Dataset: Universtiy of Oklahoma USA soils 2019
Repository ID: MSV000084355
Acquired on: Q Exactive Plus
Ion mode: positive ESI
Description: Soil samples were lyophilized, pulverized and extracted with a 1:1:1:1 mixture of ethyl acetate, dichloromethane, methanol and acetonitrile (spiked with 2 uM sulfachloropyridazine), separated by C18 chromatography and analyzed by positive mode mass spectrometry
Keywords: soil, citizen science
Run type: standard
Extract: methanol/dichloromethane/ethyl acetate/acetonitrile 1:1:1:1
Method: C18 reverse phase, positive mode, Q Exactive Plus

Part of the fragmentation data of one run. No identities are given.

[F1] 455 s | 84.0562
56.050	49
84.056	100

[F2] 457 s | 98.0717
56.965	49
57.045	4
70.066	2
74.914	1
98.072	100

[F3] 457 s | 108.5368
56.966	7
67.055	36
68.050	15
86.007	100

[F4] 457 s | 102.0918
56.965	100
70.013	12
79.018	46
88.024	22
97.992	1

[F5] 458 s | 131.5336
69.071	3
86.097	100
87.022	2
99.003	10
122.019	15

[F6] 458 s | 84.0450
56.050	18
73.941	1
84.045	100

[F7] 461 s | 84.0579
56.050	60
84.056	100

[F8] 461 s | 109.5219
68.050	1
69.045	9
71.941	1
72.938	6
77.999	14
82.066	1
83.061	1
86.007	5
87.004	100
89.009	2
90.948	4
93.045	1
96.010	13
98.014	6

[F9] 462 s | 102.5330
56.965	100
59.991	2
61.008	2
70.013	7
79.018	42
88.024	21

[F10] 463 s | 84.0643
56.050	100

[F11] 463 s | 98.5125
56.966	100
57.045	29
70.066	5

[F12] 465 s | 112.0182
56.966	5
70.029	3
70.066	5
77.013	16
88.005	5
89.002	100
97.010	5
98.008	78
100.012	5
101.011	4
112.018	37

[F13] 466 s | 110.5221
56.965	7
60.045	2
69.045	10
70.041	2
72.937	11
77.999	16
78.999	2
87.004	100
88.005	52
90.948	6
93.045	3
96.010	10
97.010	34
99.014	7

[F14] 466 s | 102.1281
56.965	100
70.013	12
79.018	43
88.023	19
102.128	1

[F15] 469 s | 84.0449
56.050	22
78.073	2
84.045	100

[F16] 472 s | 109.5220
67.055	2
69.045	9
72.938	5
74.998	2
77.999	15
81.070	1
83.061	1
86.007	2
87.004	100
90.948	5
93.045	4
96.010	15
98.014	9

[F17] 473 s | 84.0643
56.050	100
76.089	7

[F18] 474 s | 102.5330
50.960	2
56.965	100
70.013	11
79.018	32
88.024	20
97.028	2

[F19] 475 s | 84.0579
56.050	53
84.056	100

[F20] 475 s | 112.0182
51.036	3
59.051	2
67.055	3
69.089	3
70.066	5
79.997	3
88.005	11
89.002	100
97.010	5
98.008	83
100.012	5
112.018	36

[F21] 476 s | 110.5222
56.966	4
60.045	2
69.045	13
72.938	6
77.999	11
79.000	2
83.061	2
87.004	100
88.005	63
90.948	3
93.045	3
96.010	12
97.010	41
99.014	9

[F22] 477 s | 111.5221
56.966	7
70.066	11
88.005	100
89.002	50
97.010	54
98.008	22

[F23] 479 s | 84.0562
56.050	54
84.056	100

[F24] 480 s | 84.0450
56.050	19
84.045	100

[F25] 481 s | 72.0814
55.019	3
55.055	35
57.058	11
72.081	100

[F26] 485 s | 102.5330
56.966	100
59.007	2
60.045	2
70.013	11
79.018	30
81.951	2
82.023	2
88.024	19

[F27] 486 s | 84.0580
56.050	43
61.009	4
66.036	3
77.900	3
84.056	100

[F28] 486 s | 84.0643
56.050	100

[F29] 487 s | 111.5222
70.066	4
88.005	100
89.002	49
97.010	66
98.008	22
100.012	7
107.012	4

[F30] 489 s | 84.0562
56.050	47
84.056	100

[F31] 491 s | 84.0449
56.050	22
79.092	2
84.045	100

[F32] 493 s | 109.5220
65.039	2
67.055	2
68.050	2
69.045	11
72.938	5
74.998	2
77.999	10
82.065	2
83.061	2
86.007	5
87.004	100
93.045	5
96.010	13
98.014	17

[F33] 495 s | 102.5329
56.965	100
59.061	3
60.065	2
70.013	4
79.018	38
88.024	17

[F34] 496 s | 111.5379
56.965	3
57.936	3
70.066	3
76.913	3
88.005	100
89.002	63
97.010	53
98.008	41
100.014	6

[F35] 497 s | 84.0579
56.050	49
68.919	3
84.056	100

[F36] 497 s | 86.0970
50.064	4
58.066	19
69.034	6
69.070	20
86.097	100

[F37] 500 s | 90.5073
55.929	5
72.081	100
85.551	6

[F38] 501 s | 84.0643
50.009	7
56.050	100
57.054	9

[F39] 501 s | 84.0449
56.050	15
84.045	100

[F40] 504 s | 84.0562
56.050	35
84.056	100

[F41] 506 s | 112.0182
63.971	1
70.066	2
79.997	2
88.005	7
89.002	100
97.010	1
98.008	58
100.012	2
101.011	7
107.013	3
112.018	23

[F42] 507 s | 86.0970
58.066	6
69.034	7
69.071	15
86.097	100

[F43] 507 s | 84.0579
56.050	47
84.056	100

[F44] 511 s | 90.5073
71.904	8
72.081	100

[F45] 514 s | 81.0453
54.035	75
61.976	7
79.055	13
81.045	100

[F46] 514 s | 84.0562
56.050	42
84.056	100

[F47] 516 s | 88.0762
58.066	2
70.066	39
71.013	2
71.086	2
88.076	100

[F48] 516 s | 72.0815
50.805	2
55.019	4
55.055	31
57.058	11
70.574	2
72.081	100

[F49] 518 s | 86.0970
58.066	17
69.034	6
69.070	15
86.097	100

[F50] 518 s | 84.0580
56.050	37
57.054	5
65.080	3
67.055	3
84.056	100

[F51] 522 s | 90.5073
51.319	5
52.945	5
64.667	5
70.106	44
72.081	100
72.236	6
73.478	6
80.136	5
88.147	5

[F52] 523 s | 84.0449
56.050	23
57.053	2
73.047	2
84.045	100

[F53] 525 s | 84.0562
56.050	33
84.056	100

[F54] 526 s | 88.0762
58.066	2
70.066	33
71.013	2
88.076	100

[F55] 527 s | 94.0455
62.024	9
71.030	100
72.019	12
80.035	10
83.039	7

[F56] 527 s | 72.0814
55.019	2
55.055	34
56.050	2
57.058	9
58.463	2
62.644	1
72.081	100

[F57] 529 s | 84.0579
56.050	45
57.053	17
73.929	3
84.056	100

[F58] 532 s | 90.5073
67.586	7
70.066	8
70.106	41
72.081	100

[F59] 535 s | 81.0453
53.924	5
54.035	99
81.045	100

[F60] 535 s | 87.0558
59.061	54
60.045	13
70.066	100
87.056	56

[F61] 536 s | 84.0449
56.050	32
57.054	24
73.043	2
84.045	100

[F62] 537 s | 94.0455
71.030	100
72.951	10

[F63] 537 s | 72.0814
55.018	3
55.055	33
57.058	11
64.500	1
69.393	1
72.081	100

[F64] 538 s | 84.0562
56.050	34
57.054	22
84.056	100

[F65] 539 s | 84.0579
56.050	53
57.053	42
84.056	100

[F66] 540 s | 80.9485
54.035	100
80.948	20

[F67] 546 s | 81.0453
53.998	2
54.035	100
79.055	4
81.045	61

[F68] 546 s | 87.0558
59.061	23
60.045	10
70.066	100
87.056	30

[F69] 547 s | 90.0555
54.962	6
70.066	9
72.081	100
90.055	12

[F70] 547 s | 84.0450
56.050	31
57.054	31
84.045	100

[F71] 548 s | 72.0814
50.553	1
55.018	3
55.055	34
57.058	10
63.811	2
72.081	100

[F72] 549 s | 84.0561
56.050	59
57.054	70
67.055	2
84.056	100

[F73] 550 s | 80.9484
53.998	3
54.035	100
56.987	1
59.046	2
80.948	12

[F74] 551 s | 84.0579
56.050	58
57.054	75
84.056	100

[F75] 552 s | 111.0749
57.935	2
70.029	1
70.041	3
70.066	17
78.999	6
83.061	3
84.946	1
88.005	100
97.010	62
98.962	1
100.014	2
106.015	5
111.075	11

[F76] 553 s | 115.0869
56.050	39
59.037	36
59.061	9
66.035	8
69.070	12
70.066	14
72.081	15
73.077	100
82.053	10
98.061	7
100.052	8
115.087	33

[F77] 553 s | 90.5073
72.045	19
72.081	100

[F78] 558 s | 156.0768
58.066	44
69.045	9
108.045	6
110.060	6
110.071	46
114.066	6
114.128	5
156.080	100

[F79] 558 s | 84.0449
56.050	38
57.054	59
67.030	1
67.055	1
84.045	100

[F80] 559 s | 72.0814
53.039	2
55.018	2
55.055	38
56.051	1
57.058	15
60.900	1
65.906	1
72.081	100

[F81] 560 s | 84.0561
56.050	72
57.054	100
67.030	2
84.056	83

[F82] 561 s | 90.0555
67.977	5
72.045	9
72.081	100
90.055	24

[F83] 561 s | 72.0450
54.035	5
55.018	12
55.055	100
56.050	4
57.058	30
72.045	74

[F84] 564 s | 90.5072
59.037	6
72.081	100

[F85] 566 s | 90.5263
51.056	7
72.081	100

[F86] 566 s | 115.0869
56.050	43
59.037	56
59.061	8
69.071	6
70.066	18
72.081	21
73.077	100
74.060	5
82.053	20
97.076	22
97.084	5
98.061	4
108.068	5
115.087	22

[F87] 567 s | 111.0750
57.935	3
68.050	4
69.045	3
70.029	4
70.041	1
70.066	28
78.999	6
83.061	4
88.005	100
94.066	1
97.010	57
100.014	2
106.015	2
111.075	16

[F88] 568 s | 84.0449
56.050	50
57.054	100
84.045	83

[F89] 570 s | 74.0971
56.050	26
57.034	2
57.071	2
74.097	100

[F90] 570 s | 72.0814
53.039	1
54.035	3
55.019	3
55.055	30
56.050	2
57.058	12
70.066	1
72.081	100

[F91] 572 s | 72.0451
53.039	3
54.035	8
55.019	13
55.055	100
56.050	6
57.058	35
70.066	3
72.045	61
